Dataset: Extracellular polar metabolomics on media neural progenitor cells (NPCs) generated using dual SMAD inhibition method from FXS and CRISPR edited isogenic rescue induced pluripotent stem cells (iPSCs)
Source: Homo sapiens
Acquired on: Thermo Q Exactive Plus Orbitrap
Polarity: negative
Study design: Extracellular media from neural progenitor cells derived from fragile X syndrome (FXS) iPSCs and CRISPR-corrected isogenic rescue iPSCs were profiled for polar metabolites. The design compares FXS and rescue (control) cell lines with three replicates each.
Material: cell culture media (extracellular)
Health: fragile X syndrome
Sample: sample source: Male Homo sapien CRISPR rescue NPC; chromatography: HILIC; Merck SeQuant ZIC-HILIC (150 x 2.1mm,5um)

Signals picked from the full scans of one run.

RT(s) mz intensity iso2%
351 251.070 9.4e4 -
352 106.979 4.5e5 -
352 134.041 4.5e5 -
352 139.039 3.3e5 -
352 94.971 2.1e5 -
352 117.054 1.1e5 -
352 116.049 1.0e5 -
352 128.071 9.0e4 -
352 337.017 8.4e4 -
352 516.223 3.7e5 -
352 434.110 2.9e5 -
354 155.082 1.3e5 -
354 107.060 1.3e5 -
354 134.096 1.2e5 -
354 144.037 1.1e5 -
354 185.045 1.1e5 -
354 176.082 1.0e5 -
354 199.073 9.7e4 -
354 181.061 9.0e4 -
354 154.086 9.0e4 -
354 225.077 8.1e4 -
354 221.045 7.3e4 -
354 580.211 1.2e5 -
355 108.977 2.7e5 -
355 211.072 1.5e5 -
355 171.077 1.4e5 -
355 247.130 1.2e5 -
355 103.998 8.9e4 -
355 223.108 8.1e4 -
356 176.001 6.3e5 -
356 579.208 4.1e5 -
356 74.006 3.9e5 -
356 513.146 3.9e5 17
356 132.041 2.2e5 -
356 549.014 1.6e5 -
356 185.092 1.6e5 -
356 205.159 1.3e5 -
356 219.077 1.1e5 -
356 77.005 1.0e5 -
356 134.017 1.0e5 -
356 134.056 1.0e5 -
356 372.146 9.8e4 -
356 241.217 7.9e4 -
357 352.064 2.4e5 -
357 375.134 9.6e4 -
357 419.043 8.5e4 -
358 79.956 2.8e5 -
358 126.018 2.6e5 -
358 137.071 2.2e5 -
358 191.057 1.5e5 -
358 188.092 1.4e5 -
358 315.069 9.9e4 -
358 162.041 9.1e4 -
358 157.030 8.0e4 -
359 146.045 6.8e5 -
359 196.010 4.3e5 -
359 134.042 4.2e5 -
359 93.044 2.4e5 -
359 156.066 1.9e5 -
359 102.026 1.4e5 -
359 144.037 1.2e5 -
359 172.969 9.9e4 -
359 161.071 9.4e4 -
359 193.035 7.7e4 -
361 116.034 4.0e5 -
361 217.091 1.5e5 -
361 179.082 1.4e5 -
361 369.976 1.4e5 -
361 132.029 8.5e4 -
361 302.001 8.0e4 -
361 458.182 7.8e4 -
361 456.092 7.8e4 -
362 123.019 2.1e5 -
362 141.066 1.9e5 -
362 133.059 1.8e5 -
362 156.056 1.8e5 -
362 173.008 1.8e5 -
362 134.096 1.6e5 -
362 155.035 1.3e5 -
362 212.075 1.3e5 -
362 149.035 1.3e5 -
362 84.044 1.2e5 -
362 178.061 1.0e5 -
362 162.030 9.0e4 -
362 213.077 9.0e4 -
362 175.050 7.6e4 -
362 471.023 8.0e4 -
363 127.039 6.8e5 -
363 490.035 4.1e5 -
363 144.029 3.8e5 -
363 109.028 3.5e5 -
363 567.012 3.1e5 -
363 152.071 2.4e5 -
363 167.034 2.4e5 -
363 239.140 2.2e5 -
363 162.055 1.9e5 -
363 177.066 1.6e5 -
363 165.055 1.4e5 -
363 134.056 1.2e5 -
363 206.082 1.2e5 -
